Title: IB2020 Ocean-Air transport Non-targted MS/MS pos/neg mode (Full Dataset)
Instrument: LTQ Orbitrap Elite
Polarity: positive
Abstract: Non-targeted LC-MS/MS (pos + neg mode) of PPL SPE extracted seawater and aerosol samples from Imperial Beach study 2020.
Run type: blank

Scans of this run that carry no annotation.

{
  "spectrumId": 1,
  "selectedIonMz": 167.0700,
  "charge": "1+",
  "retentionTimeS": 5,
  "m_z": [167.072, 139.075, 121.064, 149.059, 79.054, 125.059, 107.085, 149.095, 139.039, 121.101, 165.070, 107.049, 149.024, 93.070, 123.081, 97.065, 111.044, 123.044, 109.064, 157.049, 111.080, 135.042, 125.096, 112.992, 146.888, 118.992, 61.894, 67.073],
  "height": [100, 17, 13, 10, 10, 8, 7, 7, 6, 5, 5, 5, 4, 4, 4, 4, 4, 3, 3, 3, 3, 2, 2, 2, 2, 2, 2, 2]
}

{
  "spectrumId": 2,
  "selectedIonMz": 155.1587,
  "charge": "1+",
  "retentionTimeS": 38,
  "m_z": [155.159, 121.098, 92.060, 91.054],
  "height": [100, 74, 28, 15]
}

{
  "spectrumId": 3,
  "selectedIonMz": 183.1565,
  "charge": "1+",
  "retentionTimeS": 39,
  "m_z": [165.146, 105.033, 183.157, 160.013, 155.974, 177.956],
  "height": [100, 13, 8, 6, 5, 4]
}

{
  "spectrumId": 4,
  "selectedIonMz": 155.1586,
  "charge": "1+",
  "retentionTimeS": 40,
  "m_z": [155.158, 121.098, 92.060, 91.054, 131.974, 113.963],
  "height": [100, 70, 25, 15, 6, 3]
}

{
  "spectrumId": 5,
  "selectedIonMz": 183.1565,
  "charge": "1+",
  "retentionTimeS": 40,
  "m_z": [165.146, 105.033, 160.013, 159.013, 155.974, 177.955, 123.080, 165.091, 127.015, 131.974, 98.983, 159.969, 183.156, 155.047, 145.997, 137.096, 123.044, 141.090, 99.043, 113.963, 132.958, 155.070, 100.112, 113.059, 130.982],
  "height": [100, 96, 86, 29, 24, 15, 14, 12, 12, 11, 10, 9, 8, 8, 8, 8, 6, 6, 5, 5, 5, 5, 5, 4, 4]
}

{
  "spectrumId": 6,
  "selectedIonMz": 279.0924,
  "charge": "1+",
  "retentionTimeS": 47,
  "m_z": [279.092, 219.055, 204.043, 234.135, 261.147, 223.068, 124.086, 237.147, 147.096, 208.255, 75.095, 57.951],
  "height": [100, 3, 2, 2, 2, 2, 1, 1, 1, 1, 1, 1]
}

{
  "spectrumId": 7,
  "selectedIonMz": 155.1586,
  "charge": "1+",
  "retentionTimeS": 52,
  "m_z": [155.158, 121.097, 92.060, 116.965, 131.973, 91.054, 144.997, 130.981, 109.064, 113.963, 137.059, 131.953, 131.981, 95.048, 127.074, 109.100, 144.960, 137.095],
  "height": [100, 76, 29, 27, 17, 16, 10, 10, 10, 10, 9, 6, 6, 4, 4, 4, 4, 4]
}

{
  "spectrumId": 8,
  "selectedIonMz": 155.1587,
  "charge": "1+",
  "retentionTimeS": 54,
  "m_z": [155.158, 121.097, 92.060, 131.973, 116.965, 91.054, 113.963, 130.981, 131.981, 109.064, 137.059, 144.997, 131.953, 95.048, 144.960, 137.095, 109.101, 127.075],
  "height": [100, 77, 28, 24, 22, 17, 15, 10, 9, 8, 7, 7, 7, 5, 4, 4, 3, 3]
}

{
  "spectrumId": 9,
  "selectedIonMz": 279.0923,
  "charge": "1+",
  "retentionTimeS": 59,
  "m_z": [279.092, 219.056, 204.043, 234.135, 261.111, 156.010, 261.184, 219.100, 233.117, 261.146, 214.961, 114.915, 182.932, 105.854, 157.898, 60.886, 181.042, 151.804, 109.919, 154.082, 62.037],
  "height": [100, 3, 2, 1, 1, 1, 1, 1, 1, 1, 1, 1, 1, 1, 1, 1, 1, 1, 1, 1, 1]
}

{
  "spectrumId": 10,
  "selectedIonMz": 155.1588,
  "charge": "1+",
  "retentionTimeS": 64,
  "m_z": [155.158, 121.097, 92.060, 131.973, 113.963, 91.054, 131.981, 109.064, 137.059, 130.981, 127.075, 116.965, 149.961, 95.049, 90.947, 137.095, 113.059],
  "height": [100, 78, 30, 29, 19, 16, 11, 11, 7, 6, 4, 4, 4, 4, 4, 4, 3]
}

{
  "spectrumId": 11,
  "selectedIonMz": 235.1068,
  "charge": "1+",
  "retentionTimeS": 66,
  "m_z": [235.104, 151.038, 111.053, 189.126, 217.157, 217.120, 217.084, 175.146, 175.074, 175.110, 207.100, 193.120, 147.115, 193.048, 165.089, 179.105, 203.069],
  "height": [100, 52, 20, 8, 7, 7, 6, 5, 5, 4, 4, 4, 4, 4, 3, 3, 2]
}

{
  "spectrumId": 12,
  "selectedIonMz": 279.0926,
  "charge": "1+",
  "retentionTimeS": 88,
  "m_z": [279.092, 219.056, 204.043, 234.136, 80.948, 182.841, 234.743, 261.148, 219.098, 178.941, 117.954, 71.908, 157.033, 210.946, 69.072],
  "height": [100, 3, 2, 2, 2, 1, 1, 1, 1, 1, 1, 1, 1, 1, 1]
}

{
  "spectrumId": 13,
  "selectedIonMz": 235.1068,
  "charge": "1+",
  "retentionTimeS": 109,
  "m_z": [235.105, 151.038, 111.053, 217.121, 175.111, 175.074, 189.127, 189.090, 217.158, 207.101, 175.147, 147.116, 161.097, 117.124],
  "height": [100, 54, 22, 6, 6, 4, 4, 4, 4, 4, 4, 3, 2, 2]
}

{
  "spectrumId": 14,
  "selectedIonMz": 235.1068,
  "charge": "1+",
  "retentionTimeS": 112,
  "m_z": [235.104, 151.038, 111.053, 217.121, 217.083, 189.088, 175.110, 217.157, 189.126, 193.084, 207.099, 147.080, 131.972],
  "height": [100, 56, 21, 8, 6, 5, 5, 5, 5, 4, 3, 3, 3]
}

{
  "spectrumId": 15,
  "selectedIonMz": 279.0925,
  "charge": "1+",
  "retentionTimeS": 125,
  "m_z": [279.092, 234.135, 219.056, 204.042, 80.947, 126.049, 173.099, 241.051, 162.082, 242.953, 107.109, 185.136, 84.107],
  "height": [100, 3, 3, 2, 2, 1, 1, 1, 1, 1, 1, 1, 1]
}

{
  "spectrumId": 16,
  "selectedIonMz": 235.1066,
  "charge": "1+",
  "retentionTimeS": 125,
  "m_z": [235.104, 151.038, 111.053, 217.084, 217.120, 207.029, 175.110, 189.089, 193.121, 189.126, 207.136, 217.158, 207.051, 175.073, 175.146, 179.105, 189.163, 177.089, 217.101, 157.099],
  "height": [100, 52, 17, 6, 5, 5, 5, 5, 5, 4, 4, 4, 3, 3, 3, 3, 3, 2, 2, 2]
}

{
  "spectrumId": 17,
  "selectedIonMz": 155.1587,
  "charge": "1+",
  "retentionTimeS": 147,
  "m_z": [155.158, 121.097, 92.060, 131.974, 91.054, 113.963, 109.064, 137.059],
  "height": [100, 74, 25, 19, 16, 12, 4, 3]
}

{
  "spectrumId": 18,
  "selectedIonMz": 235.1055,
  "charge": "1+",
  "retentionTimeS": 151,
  "m_z": [235.106, 151.039, 111.053, 189.127, 217.123, 217.086, 217.158, 193.085, 189.091, 175.112, 199.149, 177.091, 175.074, 207.101, 189.054, 151.076, 148.909, 179.106, 207.138],
  "height": [100, 51, 19, 6, 5, 5, 4, 4, 4, 3, 3, 3, 3, 2, 2, 2, 2, 2, 2]
}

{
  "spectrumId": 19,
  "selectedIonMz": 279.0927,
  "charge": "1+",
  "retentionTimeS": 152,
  "m_z": [279.092, 204.043, 80.948, 219.057, 261.150, 261.184, 184.072, 261.111, 219.100, 214.776, 157.895, 240.014, 115.920, 185.212, 127.002, 140.094, 71.955, 112.901, 67.981],
  "height": [100, 3, 2, 2, 2, 2, 1, 1, 1, 1, 1, 1, 1, 1, 1, 1, 1, 1, 1]
}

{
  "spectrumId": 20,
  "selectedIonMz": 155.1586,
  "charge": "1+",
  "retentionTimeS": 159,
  "m_z": [155.158, 121.097, 92.060, 91.054],
  "height": [100, 72, 26, 16]
}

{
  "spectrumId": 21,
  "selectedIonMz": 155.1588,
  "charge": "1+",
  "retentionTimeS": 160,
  "m_z": [155.159, 121.098, 92.060, 91.054],
  "height": [100, 74, 28, 16]
}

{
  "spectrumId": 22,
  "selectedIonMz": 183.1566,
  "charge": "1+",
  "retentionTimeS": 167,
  "m_z": [165.146, 183.157],
  "height": [100, 7]
}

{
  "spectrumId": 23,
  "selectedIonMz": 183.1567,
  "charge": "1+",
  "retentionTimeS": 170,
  "m_z": [165.146, 183.157, 105.033],
  "height": [100, 8, 4]
}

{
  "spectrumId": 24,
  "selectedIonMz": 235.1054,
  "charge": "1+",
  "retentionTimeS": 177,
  "m_z": [235.106, 151.038, 111.053, 193.086, 217.085, 217.122, 189.091, 157.101, 175.111, 175.076, 217.158, 193.123, 189.127, 161.095, 177.127, 175.148, 201.176, 179.106, 207.099, 207.055, 203.889],
  "height": [100, 51, 18, 6, 5, 5, 5, 4, 4, 4, 3, 3, 3, 3, 3, 3, 2, 2, 2, 2, 2]
}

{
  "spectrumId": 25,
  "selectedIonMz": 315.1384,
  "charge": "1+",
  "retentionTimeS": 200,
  "m_z": [193.102, 315.138, 171.120, 127.130],
  "height": [100, 59, 26, 7]
}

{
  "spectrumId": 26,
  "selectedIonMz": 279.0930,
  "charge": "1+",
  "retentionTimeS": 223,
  "m_z": [279.093, 204.043, 219.056, 234.136, 201.779, 265.174, 113.851, 156.010, 80.948, 128.071, 113.096, 176.037, 77.984, 75.921],
  "height": [100, 3, 2, 2, 1, 1, 1, 1, 1, 1, 1, 1, 1, 1]
}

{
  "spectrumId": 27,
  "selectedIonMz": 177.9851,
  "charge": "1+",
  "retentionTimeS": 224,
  "m_z": [119.049, 119.085, 91.054, 154.969, 59.943, 75.971, 167.049, 173.110, 146.943, 61.907],
  "height": [100, 90, 69, 37, 33, 32, 32, 31, 28, 27]
}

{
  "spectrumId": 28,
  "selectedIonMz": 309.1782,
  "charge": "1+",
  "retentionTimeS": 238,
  "m_z": [309.178, 186.139, 187.142, 185.136, 105.033, 186.912, 244.120],
  "height": [100, 34, 33, 27, 2, 2, 1]
}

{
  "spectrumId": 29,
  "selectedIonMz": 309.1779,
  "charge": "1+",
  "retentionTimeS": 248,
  "m_z": [309.178, 186.139, 187.141, 185.136],
  "height": [100, 35, 34, 28]
}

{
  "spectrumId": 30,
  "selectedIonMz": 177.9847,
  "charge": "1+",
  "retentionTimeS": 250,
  "m_z": [119.086, 91.054, 119.049, 160.075],
  "height": [100, 85, 68, 66]
}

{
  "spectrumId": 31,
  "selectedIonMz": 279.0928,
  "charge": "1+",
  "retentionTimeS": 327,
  "m_z": [279.093, 219.054, 109.947, 149.023, 158.899, 80.948, 93.965, 179.105, 95.008, 114.071, 245.887, 169.971, 198.059, 121.101, 260.935, 233.152, 93.951, 251.843, 227.985, 96.009],
  "height": [100, 3, 2, 2, 2, 1, 1, 1, 1, 1, 1, 1, 1, 1, 1, 1, 1, 1, 1, 1]
}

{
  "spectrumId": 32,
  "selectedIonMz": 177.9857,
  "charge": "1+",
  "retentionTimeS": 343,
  "m_z": [119.085, 119.049, 91.054, 172.926, 97.101, 125.095, 160.075, 88.022, 144.882, 134.836, 68.996, 124.870],
  "height": [100, 84, 76, 50, 47, 47, 33, 29, 29, 28, 27, 26]
}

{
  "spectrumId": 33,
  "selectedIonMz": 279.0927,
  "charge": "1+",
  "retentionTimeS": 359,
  "m_z": [279.093, 219.057, 261.147, 147.868, 215.224, 73.081, 147.149, 81.059],
  "height": [100, 4, 2, 1, 1, 1, 1, 1]
}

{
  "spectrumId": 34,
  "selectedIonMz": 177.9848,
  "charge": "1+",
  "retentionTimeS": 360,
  "m_z": [119.085, 91.054, 160.075, 119.049, 154.969, 146.059, 150.056, 59.037, 55.026],
  "height": [100, 86, 74, 70, 57, 46, 34, 29, 28]
}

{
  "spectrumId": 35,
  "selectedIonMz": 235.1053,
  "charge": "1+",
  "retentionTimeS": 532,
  "m_z": [235.105, 151.038, 111.053],
  "height": [100, 57, 22]
}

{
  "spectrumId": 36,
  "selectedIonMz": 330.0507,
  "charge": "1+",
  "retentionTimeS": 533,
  "m_z": [325.045, 307.035, 330.050],
  "height": [100, 70, 18]
}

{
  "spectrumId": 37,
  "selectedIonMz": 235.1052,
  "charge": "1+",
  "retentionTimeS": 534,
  "m_z": [235.105, 151.038, 111.053],
  "height": [100, 48, 19]
}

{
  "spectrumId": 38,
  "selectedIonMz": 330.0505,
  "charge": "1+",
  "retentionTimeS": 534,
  "m_z": [325.045, 307.034, 330.050, 289.023],
  "height": [100, 64, 17, 4]
}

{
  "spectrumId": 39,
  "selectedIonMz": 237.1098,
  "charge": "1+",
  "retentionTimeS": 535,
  "m_z": [237.110, 153.043, 111.053, 113.057],
  "height": [100, 43, 11, 3]
}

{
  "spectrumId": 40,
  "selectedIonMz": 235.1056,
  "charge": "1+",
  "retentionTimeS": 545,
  "m_z": [235.105, 151.038, 111.053],
  "height": [100, 44, 16]
}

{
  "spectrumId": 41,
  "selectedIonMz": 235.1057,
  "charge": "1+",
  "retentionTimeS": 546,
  "m_z": [235.105, 151.038, 111.053],
  "height": [100, 44, 15]
}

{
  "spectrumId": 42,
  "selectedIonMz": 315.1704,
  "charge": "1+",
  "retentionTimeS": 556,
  "m_z": [315.170, 170.085, 154.108, 171.089, 153.102, 114.961, 186.164, 155.112],
  "height": [100, 83, 46, 7, 4, 4, 4, 3]
}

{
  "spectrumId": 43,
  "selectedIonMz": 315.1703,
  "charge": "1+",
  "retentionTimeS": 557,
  "m_z": [315.170, 170.085, 154.108, 171.089, 153.102, 114.961, 186.165],
  "height": [100, 87, 47, 7, 5, 5, 4]
}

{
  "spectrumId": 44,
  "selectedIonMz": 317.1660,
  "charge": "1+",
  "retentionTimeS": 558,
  "m_z": [317.167, 172.081, 154.108, 170.085, 171.088, 153.102, 156.114, 186.164, 155.111, 116.957],
  "height": [100, 52, 34, 13, 4, 3, 3, 3, 3, 2]
}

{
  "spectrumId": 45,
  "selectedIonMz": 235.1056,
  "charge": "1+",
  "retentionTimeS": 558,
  "m_z": [235.105, 151.038, 111.053],
  "height": [100, 47, 17]
}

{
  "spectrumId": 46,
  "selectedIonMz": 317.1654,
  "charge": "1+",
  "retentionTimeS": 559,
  "m_z": [317.167, 172.081, 154.108, 170.085, 171.088, 153.102, 155.112, 186.164, 156.114, 116.957],
  "height": [100, 53, 34, 12, 5, 4, 3, 3, 3, 3]
}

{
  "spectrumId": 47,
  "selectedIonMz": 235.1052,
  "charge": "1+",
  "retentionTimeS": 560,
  "m_z": [235.105, 151.038, 111.053],
  "height": [100, 48, 17]
}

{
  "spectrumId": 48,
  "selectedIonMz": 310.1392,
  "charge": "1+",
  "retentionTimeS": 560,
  "m_z": [310.139, 169.079, 170.085, 153.102, 154.108, 114.961, 82.980, 55.006],
  "height": [100, 64, 35, 35, 21, 6, 3, 3]
}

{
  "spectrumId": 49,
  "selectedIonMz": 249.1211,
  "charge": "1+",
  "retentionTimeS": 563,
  "m_z": [249.124, 111.053, 165.054, 193.122, 231.172, 231.137, 137.059, 151.038, 189.163, 189.127, 187.803, 177.990, 218.265, 203.142, 120.074, 70.054, 50.913, 169.055, 72.964, 175.074, 65.048, 73.897],
  "height": [100, 39, 32, 28, 4, 4, 4, 3, 2, 2, 2, 2, 2, 2, 2, 2, 2, 2, 2, 2, 2, 2]
}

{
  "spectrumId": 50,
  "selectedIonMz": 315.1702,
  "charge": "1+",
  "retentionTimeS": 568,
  "m_z": [315.170, 170.085, 154.108, 153.102, 186.164, 114.961],
  "height": [100, 60, 34, 4, 3, 3]
}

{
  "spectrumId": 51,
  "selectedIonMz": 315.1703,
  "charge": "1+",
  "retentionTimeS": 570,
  "m_z": [315.170, 170.085, 154.108, 153.102, 186.164, 114.961],
  "height": [100, 57, 31, 3, 3, 2]
}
